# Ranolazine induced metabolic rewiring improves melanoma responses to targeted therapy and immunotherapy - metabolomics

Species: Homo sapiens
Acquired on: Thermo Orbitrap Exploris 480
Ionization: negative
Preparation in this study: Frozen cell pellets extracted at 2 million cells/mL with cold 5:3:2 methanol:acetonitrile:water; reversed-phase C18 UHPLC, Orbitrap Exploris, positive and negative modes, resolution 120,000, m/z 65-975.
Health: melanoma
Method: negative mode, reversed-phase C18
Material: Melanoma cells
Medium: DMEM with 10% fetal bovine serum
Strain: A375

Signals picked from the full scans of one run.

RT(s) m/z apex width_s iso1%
1 115.051 3.1e5 2 -
1 194.906 1.9e5 2 -
1 99.020 1.6e5 4 -
2 85.004 1.6e5 4 -
3 75.009 4.8e5 2 -
3 68.014 2.7e5 2 -
4 121.030 2.1e5 3 -
4 145.963 1.5e5 4 -
4 129.092 1.2e5 2 -
4 115.051 3.0e5 4 -
4 171.103 1.5e5 3 -
5 94.981 1.1e5 5 -
6 99.020 1.5e5 2 -
6 85.004 1.4e5 2 -
6 121.030 2.2e5 4 -
6 145.963 1.4e5 2 -
6 95.025 9.8e4 1 -
7 103.015 8.0e4 1 -
7 171.103 1.5e5 3 -
8 68.014 2.8e5 3 -
9 194.906 2.0e5 8 -
9 75.009 4.7e5 17 -
9 115.051 3.0e5 2 -
9 145.963 1.7e5 2 -
10 99.020 1.6e5 4 -
10 121.030 2.1e5 3 -
10 72.009 1.4e5 5 -
10 112.986 1.3e5 4 -
10 94.981 1.1e5 4 -
11 68.014 2.9e5 4 -
11 99.020 1.4e5 5 -
12 115.040 1.9e5 1 -
12 121.030 2.1e5 1 -
13 112.986 1.3e5 2 -
13 114.020 9.9e4 9 -
13 96.970 1.3e5 2 -
13 141.017 4.8e5 1 -
13 194.906 2.0e5 3 -
13 113.036 1.7e5 11 5
13 134.895 1.6e5 13 -
14 85.004 1.6e5 10 -
14 113.024 9.7e4 19 -
14 116.035 8.3e4 2 -
14 72.009 1.4e5 3 -
14 117.929 9.9e4 3 -
14 89.024 5.1e5 28 -
15 115.040 2.1e5 4 -
15 188.972 1.4e5 8 -
15 112.986 1.3e5 4 -
15 116.035 9.8e4 13 -
16 127.040 8.5e4 16 -
16 121.030 2.3e5 4 -
16 114.020 9.9e4 6 -
16 115.051 3.2e5 6 -
16 72.009 1.5e5 9 -
16 96.970 1.2e5 3 -
16 161.046 1.2e5 8 -
16 94.981 1.2e5 7 -
17 141.017 4.5e5 1 -
17 127.001 2.8e5 4 -
17 188.972 1.2e5 4 -
17 68.014 2.8e5 2 4
17 115.040 1.8e5 1 -
18 121.030 2.3e5 2 -
18 173.046 8.9e4 4 -
19 171.103 1.6e5 2 -
19 74.025 3.4e5 18 -
19 121.030 2.3e5 3 -
20 194.906 1.6e5 1 -
20 85.004 1.4e5 4 -
20 117.929 1.0e5 14 -
21 115.051 3.2e5 4 -
21 115.040 2.3e5 12 -
21 171.103 1.6e5 4 -
21 127.001 2.7e5 9 -
21 101.061 1.3e5 1 -
21 103.004 9.2e4 4 -
22 115.051 3.1e5 3 -
22 85.004 1.5e5 4 -
22 101.024 2.7e5 3 -
22 114.020 9.7e4 5 -
22 94.981 1.2e5 15 -
23 101.061 1.2e5 2 -
23 171.103 1.7e5 2 -
24 194.906 2.1e5 7 -
24 145.963 1.6e5 5 -
24 95.025 1.1e5 18 -
25 112.986 1.4e5 12 -
25 220.960 1.5e5 26 -
25 174.955 1.1e5 24 -
25 222.956 5.8e4 26 -
26 68.014 2.9e5 12 -
26 417.322 9.3e4 2 31
26 885.550 3.0e5 2 55
26 788.545 2.6e5 2 52
26 747.518 2.3e5 1 56
26 742.540 1.5e5 1 44
26 722.513 1.3e5 1 50
26 861.550 1.2e5 1 49
26 863.566 1.1e5 1 51
